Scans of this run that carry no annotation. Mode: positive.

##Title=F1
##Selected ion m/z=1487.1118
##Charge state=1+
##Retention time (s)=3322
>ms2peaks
1468.4877/5
1444.2391/16
1428.2288/45
1304.0946/25
1203.8542/14
1009.8064/50
952.8190/32
910.8097/32
908.5707/29
810.0023/13
794.6133/17
784.8999/15
783.6074/31
769.7888/27
768.8618/32
763.5564/9
759.6401/69
757.6143/8
745.6764/96
744.7673/100
743.6514/58
726.6968/21
719.6208/62
718.9945/19
718.2168/25
707.7229/10

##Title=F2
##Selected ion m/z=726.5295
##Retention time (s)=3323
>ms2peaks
708.6492/20
707.6379/34
601.6454/7
366.3035/27
365.3188/100
364.3427/95
363.3946/12
362.3676/34
361.3452/24

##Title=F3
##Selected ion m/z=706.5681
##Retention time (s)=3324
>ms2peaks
420.3246/3
266.2711/49
184.0340/100

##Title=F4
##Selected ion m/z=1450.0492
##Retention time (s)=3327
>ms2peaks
948.9500/19
947.8766/21
946.9731/10
760.6283/10
726.6033/57
725.6200/100
724.6600/68
723.7111/4
706.6418/4
690.6769/9
585.6513/3
584.6584/15
583.5825/6
485.3488/3
366.3663/4
365.3268/22
364.2089/39
362.3073/10
361.3566/8

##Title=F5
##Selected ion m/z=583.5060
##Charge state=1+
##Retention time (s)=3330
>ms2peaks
565.5657/30
547.5422/6
527.4293/5
509.6035/9
491.5214/15
425.4157/5
305.1860/4
287.3149/6
285.2688/16
279.2552/100
277.2325/7
271.3113/4
269.2028/19
267.2002/8
261.2357/5
219.2213/3
203.1310/10
201.1013/6
187.0869/3
185.0753/4
175.1563/3
135.0222/5

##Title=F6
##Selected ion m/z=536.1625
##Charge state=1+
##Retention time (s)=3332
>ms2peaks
503.1079/3
415.0374/51
359.0291/10
344.9769/15
341.0182/15
326.9661/12
299.0620/66
281.0516/100
239.0954/4
223.0642/10
221.0847/14
167.0556/5
149.0451/45
147.0659/15

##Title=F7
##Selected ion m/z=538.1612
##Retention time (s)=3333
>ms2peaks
505.1065/24
417.0352/100
416.0383/18
415.0370/14
361.0262/11
359.0295/5
346.9752/8
345.9757/3
344.9762/5
343.0166/19
342.0182/5
341.0175/8
328.9635/7
326.9651/4
301.0595/60
300.0630/19
299.0618/48
283.0489/89
282.0520/36
281.0517/72
239.0953/3
225.0602/5
223.0663/11
222.0859/3
221.0847/12
167.0556/6
151.0419/12
150.0437/6
149.0451/47
147.0658/18

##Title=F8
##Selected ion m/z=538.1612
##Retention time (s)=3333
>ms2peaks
521.1985/100
520.2368/18
505.1859/45
504.1614/7
301.0573/3
283.0872/13
282.0882/7
281.0865/11

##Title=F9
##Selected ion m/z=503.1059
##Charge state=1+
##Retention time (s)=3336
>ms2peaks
415.0374/56
359.0292/17
344.9767/40
341.0181/25
326.9662/33
299.0620/65
281.0515/98
239.0955/8
221.0847/29
167.0557/12
149.0450/100
147.0659/35

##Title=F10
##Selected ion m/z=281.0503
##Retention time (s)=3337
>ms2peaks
267.0825/7
265.1302/6
264.2311/83
263.2318/100
246.3075/22
245.2096/35
224.2730/4
222.2087/3
185.2362/4
184.1161/4
179.1803/5
156.1855/5
149.0369/6
135.1781/4
128.1584/4

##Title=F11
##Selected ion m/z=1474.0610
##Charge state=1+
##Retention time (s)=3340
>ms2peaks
972.9735/21
946.8484/12
783.1416/6
760.5795/4
752.2415/3
750.6342/100
724.6832/65
706.6873/4
609.7277/9
606.7388/4
510.4758/3
484.4650/4
390.3589/25
387.3624/19
364.3005/42

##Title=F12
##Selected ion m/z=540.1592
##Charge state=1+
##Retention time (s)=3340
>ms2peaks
419.0331/44
418.0344/15
417.0347/19
363.0245/7
361.0253/8
348.9721/17
347.9742/8
346.9749/18
345.0126/11
344.0161/5
343.0168/11
330.9617/12
329.9640/7
328.9625/12
303.0563/30
302.0600/25
301.0595/68
300.0622/17
299.0622/18
285.0463/40
284.0488/34
283.0486/100
282.0519/27
281.0515/32
227.0420/4
225.0602/8
223.0802/12
222.0858/6
221.0849/7
169.0523/5
167.0556/6
151.0418/47
150.0442/12
149.0626/16
149.0450/55
147.0658/21

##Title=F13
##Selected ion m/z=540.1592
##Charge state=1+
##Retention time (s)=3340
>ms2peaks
523.1728/100
507.2069/40
506.3015/4
285.0892/5
284.0844/4
283.0684/12

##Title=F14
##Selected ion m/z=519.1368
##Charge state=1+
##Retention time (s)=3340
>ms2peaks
415.0372/22
359.0287/12
344.9764/22
341.0173/13
326.9657/21
299.0619/65
281.0513/100
239.0948/3
225.0427/4
223.0643/7
221.0845/13
167.0551/7
149.0450/52
147.0658/19

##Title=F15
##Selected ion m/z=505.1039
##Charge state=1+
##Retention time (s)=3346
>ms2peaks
445.2719/5
417.0356/35
416.0387/6
415.0372/5
361.0266/10
359.0316/5
346.9747/28
345.9763/9
344.9776/10
343.0156/18
342.0202/4
341.0182/6
328.9637/24
327.9658/7
326.9644/9
301.0598/36
300.0625/14
299.0618/28
283.0487/62
282.0519/20
281.0514/48
241.0926/4
239.0959/4
223.0809/8
222.0860/3
221.0847/18
167.0558/11
151.0419/28
150.0440/13
149.0451/100
148.0651/4
147.0659/34

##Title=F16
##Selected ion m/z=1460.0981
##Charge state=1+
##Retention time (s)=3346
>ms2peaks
1400.7385/5
1361.0381/12
1152.0999/4
929.8809/3
884.6583/100
877.5903/5
731.7242/5
308.1289/15

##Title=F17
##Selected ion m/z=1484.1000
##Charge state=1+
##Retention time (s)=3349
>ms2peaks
1425.1135/18
925.8132/45
849.8354/17
821.5593/12
794.9341/37
792.8345/25
784.6149/74
782.7291/90
780.8621/47
768.9349/5
764.6940/32
763.6812/100
750.9310/11
749.7070/45
736.7108/69
734.7733/50
718.5559/6
716.6482/39
601.6610/23
526.3015/28

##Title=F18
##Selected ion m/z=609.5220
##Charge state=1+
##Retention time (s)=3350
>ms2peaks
592.5144/4
591.6403/41
573.5907/5
535.6503/6
517.5834/7
313.2957/4
311.2733/7
305.3268/27
303.3323/3
287.3335/7
285.3214/5
279.2859/100
277.3294/6
269.2262/12
267.2485/3
227.2245/3
213.1291/6
211.1230/3
203.1501/6
199.1865/3
185.1202/3
175.1285/5
171.1859/4
159.0800/3
157.0708/3
145.1062/3
135.0729/5

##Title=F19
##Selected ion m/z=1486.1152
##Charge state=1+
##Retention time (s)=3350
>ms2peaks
1202.7834/4
1150.0198/9
1122.3687/8
1070.8743/8
903.6693/5
794.6904/5
770.9283/16
768.6490/63
760.5714/6
758.7397/12
755.7239/5
749.5822/8
744.9953/15
742.4985/26
732.7817/15
730.7285/14
723.6818/4
718.7534/100
704.7173/15
692.6974/14
621.6405/9
601.5257/12

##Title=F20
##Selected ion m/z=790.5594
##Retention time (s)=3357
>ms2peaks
747.6827/4
731.6147/56
649.6312/5
605.6563/100
187.0745/5
186.0288/20
185.0182/26
184.0071/60

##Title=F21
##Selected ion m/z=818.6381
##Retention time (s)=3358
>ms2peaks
800.7860/5
760.6675/11
759.6309/17
758.6240/5
677.7317/21
676.9565/21
633.6882/20
632.7265/4
552.4072/5
505.4205/8
504.4228/24
309.3282/4
255.2414/4
184.0024/100

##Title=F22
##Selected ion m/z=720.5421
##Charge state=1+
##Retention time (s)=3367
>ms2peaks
579.5265/21
186.0782/4
185.0773/13
184.0735/100

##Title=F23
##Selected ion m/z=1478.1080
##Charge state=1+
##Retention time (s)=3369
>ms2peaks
1419.0962/6
969.7766/7
943.6671/9
901.7000/4
843.0825/4
800.6637/7
787.6545/4
786.5912/20
774.6888/11
762.7985/4
761.6656/5
760.5856/67
745.5641/3
744.6080/8
732.6641/12
730.7585/3
718.5978/100
717.7927/6
706.6134/6
692.5262/21
690.6972/4

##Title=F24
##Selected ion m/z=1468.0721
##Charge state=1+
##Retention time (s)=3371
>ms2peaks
1451.0946/6
1306.7958/7
981.9581/5
967.8580/21
966.8292/4
942.1046/5
919.8718/4
830.7379/6
794.7744/4
762.6965/9
761.7916/17
751.6330/49
750.5793/100
749.6318/21
748.7246/4
742.7059/4
737.7022/5
736.7311/10
735.7368/42
734.6917/23
732.9321/15
719.6824/34
718.6880/44
717.3640/4
708.5999/10
707.6086/31
609.6443/4
578.6465/72
577.5812/83
484.5248/5
438.7579/4
390.3099/26
387.3616/15
365.1335/4
364.3522/14
361.3366/6

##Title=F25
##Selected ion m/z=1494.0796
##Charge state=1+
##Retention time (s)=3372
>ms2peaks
1435.0659/8
944.7816/10
943.7729/11
917.7993/5
787.7062/6
776.7706/5
775.8441/6
774.7202/17
762.6805/15
761.7172/40
760.6918/100
748.7142/11
747.7332/7
746.7335/4
734.7037/87
733.7349/52
732.6973/32
707.7144/6

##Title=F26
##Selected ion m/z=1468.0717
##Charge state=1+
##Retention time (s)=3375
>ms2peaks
1450.1670/4
1410.0378/7
1409.1460/6
1322.7274/4
966.9635/16
945.7245/6
940.7671/10
918.7703/6
775.7964/3
764.7665/4
762.6193/14
761.7081/16
760.7286/16
751.7621/6
750.5844/100
748.7150/16
748.0328/7
746.6355/3
735.6019/13
734.6050/61
733.5845/35
732.6683/12
728.6936/5
722.7632/8
720.6781/4
718.5930/70
708.5944/14
707.7567/26
706.7092/27
693.9352/3
609.5959/4
604.4807/4
577.5580/73
390.2922/18
364.3891/4

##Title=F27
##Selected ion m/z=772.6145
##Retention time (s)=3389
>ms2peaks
729.6113/38
712.6080/5
649.6035/3
631.6039/7
185.9781/4
185.0050/19
183.9926/100

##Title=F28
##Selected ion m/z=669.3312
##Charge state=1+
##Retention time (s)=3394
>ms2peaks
653.2797/5
652.3223/56
651.4822/13
339.9962/39
296.2387/7
295.2577/100
277.2587/12

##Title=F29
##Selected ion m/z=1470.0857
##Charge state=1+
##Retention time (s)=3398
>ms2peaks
1296.6633/3
968.0094/14
966.9564/9
894.9059/6
752.2032/5
745.6790/58
744.5845/100
735.5725/4
727.6749/31
726.5931/19
708.5015/3
605.8306/4
604.6965/75
603.6608/98
586.6064/9
585.6207/7
577.6923/5
445.2506/3
365.3157/9
364.2178/21
363.3616/7

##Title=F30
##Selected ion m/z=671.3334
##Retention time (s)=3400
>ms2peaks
654.8221/3
654.1890/100
652.4072/6
342.0664/25
341.1120/7
340.1616/10
297.3704/27
296.3352/20
295.3116/53

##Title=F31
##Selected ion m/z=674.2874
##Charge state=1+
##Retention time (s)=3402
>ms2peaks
674.2900/100
508.1413/8
465.0980/6
384.7439/5
373.7430/6
364.2612/14
311.2583/92
307.7273/6
287.1464/5
270.8164/5
266.2858/9
233.8529/6
165.1737/5
121.1027/5
100.1401/7

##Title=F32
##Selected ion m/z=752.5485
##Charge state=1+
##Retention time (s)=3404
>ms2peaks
734.6342/55
733.6953/9
693.6233/3
611.6173/57
394.3315/52
393.3408/100
392.3702/67
391.3967/5
390.3492/32
389.3635/17
388.3792/21
387.3469/11
366.3144/25
365.3136/55
364.3099/42
363.3464/9
361.3066/17
360.3242/25
359.2910/15

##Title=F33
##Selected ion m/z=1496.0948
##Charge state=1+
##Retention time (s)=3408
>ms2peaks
992.9098/17
991.9668/8
990.8197/13
791.5947/11
777.8849/9
776.7128/16
775.6774/21
770.7168/54
769.6998/100
768.6219/73
762.7464/32
761.6601/30
760.6685/20
751.6351/8
750.5271/19
749.8694/12
748.7421/88
744.5847/34
736.7312/20
735.7200/45
734.6711/25
728.6396/15
727.6145/25
726.6899/46
720.6610/27
719.7188/10
629.6888/44
628.6627/82
627.5559/55
605.7236/12
604.6708/18
603.7485/27
586.7459/8
585.7955/8
365.2988/19
364.3322/20

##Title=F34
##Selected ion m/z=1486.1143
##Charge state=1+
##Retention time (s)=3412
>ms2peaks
1428.2440/9
953.0072/4
951.8646/4
902.8492/4
901.8273/8
783.7931/10
769.7052/100
768.6332/89
733.7979/6
732.6685/9
720.4641/4
719.6120/46
718.6387/61
628.7622/13
627.7107/17
578.7518/8
577.6805/6

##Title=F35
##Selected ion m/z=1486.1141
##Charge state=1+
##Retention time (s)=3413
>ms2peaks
1427.1934/7
951.8281/5
901.7014/4
782.8040/6
768.5827/100
732.6901/10
719.6339/6
718.6160/69
627.6053/25
577.6338/15

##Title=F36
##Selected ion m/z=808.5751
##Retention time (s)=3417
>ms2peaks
750.2320/4
749.6023/100
625.6769/19
184.0372/12

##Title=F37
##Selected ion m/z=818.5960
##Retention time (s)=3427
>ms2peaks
775.6420/8
774.6439/8
759.6470/50
758.6732/9
677.6488/11
676.6796/7
633.7065/11
550.4402/16
508.5677/3
184.0239/100

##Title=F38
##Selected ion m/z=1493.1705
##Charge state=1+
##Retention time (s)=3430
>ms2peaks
1434.2473/9
958.7938/9
957.7786/8
902.7274/5
901.7285/5
789.7305/15
788.7388/15
775.7318/96
774.7518/100
749.7040/5
748.7075/8
747.7689/5
746.7720/5
745.7616/7
744.7247/6
733.7173/12
732.7133/14
719.7239/78
718.7137/90

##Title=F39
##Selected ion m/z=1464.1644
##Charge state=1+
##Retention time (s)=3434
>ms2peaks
1405.2297/5
927.7236/8
903.7468/5
758.7333/13
746.7028/8
745.6898/14
744.6980/66
734.7253/11
720.7117/100
719.7690/13
718.7397/8

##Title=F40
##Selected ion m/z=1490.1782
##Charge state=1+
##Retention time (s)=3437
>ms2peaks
1431.3219/6
929.8801/6
928.8232/7
927.8112/5
770.7548/3
760.7490/10
759.7461/15
758.7120/11
746.7064/73
745.7518/100
744.7762/72

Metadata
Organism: Homo sapiens
Acquired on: LTQ Orbitrap Velos
Preparation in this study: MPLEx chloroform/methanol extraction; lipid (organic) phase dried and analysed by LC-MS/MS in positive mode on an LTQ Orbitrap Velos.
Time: 12 hours
Material: Calu-3 2B4 cells
Treatment: MERS-CoV delta35 mutant infection
Method: lipidomics, positive mode
Study: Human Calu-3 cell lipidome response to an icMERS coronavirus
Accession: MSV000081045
